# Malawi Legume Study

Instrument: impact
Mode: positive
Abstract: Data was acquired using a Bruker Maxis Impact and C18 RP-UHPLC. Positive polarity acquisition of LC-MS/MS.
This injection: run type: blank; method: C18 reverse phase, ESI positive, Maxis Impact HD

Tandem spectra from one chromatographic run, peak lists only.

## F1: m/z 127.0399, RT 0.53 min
strong (>30%): 127.0392 84.9586
medium (5-30%): 99.0761 99.0038 102.9680 108.0455
weak (<5%): 82.0618

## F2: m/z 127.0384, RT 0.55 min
strong (>30%): 127.0396
medium (5-30%): 84.9587 102.9727 120.9634 108.0403 81.0635 100.0792 120.9814
weak (<5%): 109.0452

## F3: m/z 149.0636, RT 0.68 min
strong (>30%): 137.0076 129.9933 105.0317 99.0427 122.0191 132.0035 132.9855 95.0470

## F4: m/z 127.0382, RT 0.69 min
strong (>30%): 127.0387 84.9587
medium (5-30%): 102.9701
weak (<5%): 98.0194 84.0473

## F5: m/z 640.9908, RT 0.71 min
strong (>30%): 602.0206 582.0101 365.1478 206.9648 469.8676 339.2217 546.9491 402.9914 533.8530 331.8104 267.9286 608.8375 322.9134
medium (5-30%): 313.1312 541.4149 563.5786 336.9013 455.9933 498.7320 603.0223 312.2256 435.9523 374.8720 518.0009 622.0244 475.9998 609.4919 460.9879 600.9627

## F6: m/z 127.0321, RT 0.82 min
strong (>30%): 84.9592
medium (5-30%): 120.9808 110.0611
weak (<5%): 85.9599

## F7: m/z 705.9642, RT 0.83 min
strong (>30%): 644.0132
medium (5-30%): 645.0130 622.0167 611.0524 609.1993 259.9550 489.1637 517.9903 83.0621 510.4848 643.8820 696.5740 191.9564 294.0263 415.9954 173.9653 488.7272 506.5110 187.0049 575.9117 657.9269 615.9258 234.8895 338.1891 466.8413 525.4669 555.7969 645.9395 298.9215 300.0352 559.2160 648.1509 184.0430 372.0121 477.9740 371.9751

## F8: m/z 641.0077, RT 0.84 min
strong (>30%): 641.0043 304.9796 265.0618 226.9099 627.5787 496.6766 277.9522 543.3553 520.9989 637.5508
medium (5-30%): 360.9656 524.7372 622.0322 465.3181 604.1061 354.0129 392.7955 604.0337 175.0605 240.7813 396.8423 442.9181 617.9664 226.9814 348.7802 378.9533 518.0050 567.7512 370.9604

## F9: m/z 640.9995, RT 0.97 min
strong (>30%): 640.9978 602.0159 622.0309 480.2135 211.1336 602.5502 282.9178 408.9853 598.4193 611.1973 503.4583 356.9027 457.9781 547.2904 306.9673 501.9439 555.9482 232.9133 239.0207 316.9462
medium (5-30%): 337.1113 399.0729 477.0169 318.9444 368.3854 331.0014 598.9365 519.9996 253.0434 513.1617

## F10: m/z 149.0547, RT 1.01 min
strong (>30%): 149.0587
medium (5-30%): 105.0325 132.0055 130.0083 122.0201 146.0255 104.0067 118.9810

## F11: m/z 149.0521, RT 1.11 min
strong (>30%): 105.0321 122.0134 146.0296

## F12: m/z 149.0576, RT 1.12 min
strong (>30%): 149.0597
medium (5-30%): 127.0155 105.0334 122.0135 132.0049 97.0051 85.0269 102.9681 95.0471 132.1181

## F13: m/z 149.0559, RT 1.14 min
strong (>30%): 149.0598
medium (5-30%): 143.0539 99.0360 105.0311 105.0467 130.0847

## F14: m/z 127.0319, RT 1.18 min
strong (>30%): 84.9601 82.0692
medium (5-30%): 109.0311 110.0069 110.0583 108.0462

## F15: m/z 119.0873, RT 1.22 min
strong (>30%): 119.0905
medium (5-30%): 96.9940

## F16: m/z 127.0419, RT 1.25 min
strong (>30%): 127.0385 84.9592
medium (5-30%): 109.0270 114.0170 107.0181 116.9330 108.9837 109.0621

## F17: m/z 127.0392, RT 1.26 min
strong (>30%): 127.0391 84.9588
medium (5-30%): 102.9701 99.0287 122.9834
weak (<5%): 104.0301 99.0005

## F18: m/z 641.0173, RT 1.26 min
strong (>30%): 641.0211 414.4521 602.0315 601.9989 185.0423 276.1081 233.0699 351.8875 243.9379 225.9210 464.5094 507.3709 591.8721 254.9844 561.9088 598.4418 464.9893 492.9214 299.9651 417.0718 561.9902 334.9554 343.4163 442.3654 434.6926 436.9813 450.1392 456.0014 622.0136
medium (5-30%): 248.9877 520.0015 581.9320 399.0394 584.0097 628.1879

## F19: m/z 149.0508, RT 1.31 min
strong (>30%): 105.0317 131.0899 99.0040 109.0953 132.0045 140.9951 106.0521 121.0284

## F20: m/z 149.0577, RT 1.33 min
strong (>30%): 149.0578
medium (5-30%): 132.0067 122.0232 105.0276 140.0275 98.0185 131.9326 116.9451 130.0831 146.0623
weak (<5%): 106.0459 138.9691

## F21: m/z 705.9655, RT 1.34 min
strong (>30%): 644.0108
medium (5-30%): 705.9671 454.4973 425.2068 570.3002 389.8081 581.0590 645.0202 479.9935 337.0987 509.9608 490.8297 598.0749 585.3096 645.9912 424.1092 629.3073 475.9819
weak (<5%): 376.9289 483.1484 535.3696 331.9525 473.9297 593.3010 667.0872 703.8229 582.3946 657.3616

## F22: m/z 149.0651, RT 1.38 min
strong (>30%): 105.0320 132.0098 129.0355 122.0195 132.1031 99.0005 104.0109 131.8875

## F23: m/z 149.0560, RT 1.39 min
strong (>30%): 149.0591
medium (5-30%): 130.0153 105.0319 108.0494 130.0851 84.9571 81.0322 107.0900
weak (<5%): 125.0161 128.9526 135.0493 126.9963 132.0044 106.0340

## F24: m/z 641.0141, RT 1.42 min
strong (>30%): 641.0066
medium (5-30%): 602.0273 368.9731 524.8329 495.0119 603.0177 226.9595 451.8581 551.6229 570.7557 578.8815 485.6678 293.0216 480.8580 508.8889 514.4312 181.0535 236.9470 513.8970 334.0946 558.9318 521.9626 578.7112 288.9766 399.0695 517.9376

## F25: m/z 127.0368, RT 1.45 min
strong (>30%): 127.0381 84.9592
medium (5-30%): 102.9691 83.0501
weak (<5%): 86.9530

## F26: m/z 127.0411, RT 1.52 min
strong (>30%): 127.0382 84.9583
medium (5-30%): 102.9714 115.0279 95.0484 108.0401
weak (<5%): 84.0772

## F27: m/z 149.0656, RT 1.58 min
strong (>30%): 105.0345 117.0266 106.0258
medium (5-30%): 113.0147 140.0292 122.0180 144.9793

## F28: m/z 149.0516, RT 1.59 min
strong (>30%): 105.0324 138.0324 128.0149 107.0850 122.0193

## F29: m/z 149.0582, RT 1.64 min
strong (>30%): 149.0606
medium (5-30%): 105.0449 132.0027 115.9995 91.0545
weak (<5%): 130.0112 130.9602 108.9818 126.0474 131.9873

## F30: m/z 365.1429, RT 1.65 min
strong (>30%): 219.9592 339.1939 316.9922 363.2979 341.2349 260.9579 349.0210 294.2579 345.0483 340.9641 219.0141 329.8733

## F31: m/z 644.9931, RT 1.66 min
strong (>30%): 308.0815 307.9983 642.0232 313.9431 578.9988 272.1072 370.2007 395.0708 462.0662 543.1136 400.8616 442.9244 435.0218 488.0346 616.9334 250.8995 311.9300 403.0014 637.9782 126.0319 290.9404 570.5339

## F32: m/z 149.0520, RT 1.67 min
strong (>30%): 105.0326 80.9960 136.9937 136.0411 130.0070 130.0882 138.0322 131.9988

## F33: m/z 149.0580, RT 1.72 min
strong (>30%): 149.0596
medium (5-30%): 105.0332 132.0027 105.9618 122.1033 138.0472
weak (<5%): 88.0126 122.0154 139.9831

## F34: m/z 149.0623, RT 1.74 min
strong (>30%): 149.0602
medium (5-30%): 105.0327 135.0332 84.9583 128.0238 99.0036 144.0448 130.0067 121.0288

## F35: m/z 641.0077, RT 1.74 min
strong (>30%): 602.0189 265.0325 365.1319 598.1437 512.9905 455.9908 325.2673 349.9512 626.9702 248.9821 470.5625 578.4925
medium (5-30%): 463.4675 292.9179 229.9815 282.8988 337.0869 413.8617 615.9682 311.9801 436.9244 213.0765 397.8812 519.9912 406.9314 412.2145 514.9174 577.9707 603.0350 622.0365 351.9607

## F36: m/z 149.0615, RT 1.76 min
strong (>30%): 149.0587
medium (5-30%): 105.0330 132.0015 128.0191 96.9987 121.0311 90.9754 99.0019
weak (<5%): 95.0490 104.0008 122.0154 130.0886

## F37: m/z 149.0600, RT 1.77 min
strong (>30%): 149.0586 105.0353
medium (5-30%): 84.9588

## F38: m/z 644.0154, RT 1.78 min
strong (>30%): 644.0086
medium (5-30%): 641.0048 609.3619 352.9479 360.9642 310.9692 614.4804 609.2935 268.9574 622.0378 149.0618 575.4284 146.9969 178.8916 548.7874
weak (<5%): 467.8448 471.5148 603.0220 440.2176 602.0148 313.0990 521.9788

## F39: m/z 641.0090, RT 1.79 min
strong (>30%): 602.0266 641.0051 302.9901 297.9806 616.4130 316.3163 365.1227 525.1675
medium (5-30%): 175.9491 434.9153 443.8866 248.9751 269.9956 498.9747 592.6429 496.9356 214.9547 285.9441 425.8899 469.0273 588.0173 267.1218 435.9404 338.1092 394.8795 416.8486 478.9576 487.0423 618.9730 402.8830

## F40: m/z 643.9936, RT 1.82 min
strong (>30%): 641.0055 365.1368 206.9688 622.0389
medium (5-30%): 401.0387 205.9711 385.0884 566.9771 609.3176 602.0292 537.9684 640.9673 414.8112 292.0803 412.7825 537.2836 164.9528 625.8959 542.9908 249.9981 496.8325 340.9355 399.0667 460.9464 501.0648 549.2982 566.4492 584.8751 618.0429 340.8212 574.9369 581.0406 621.9780 641.5117 642.0219 517.9609
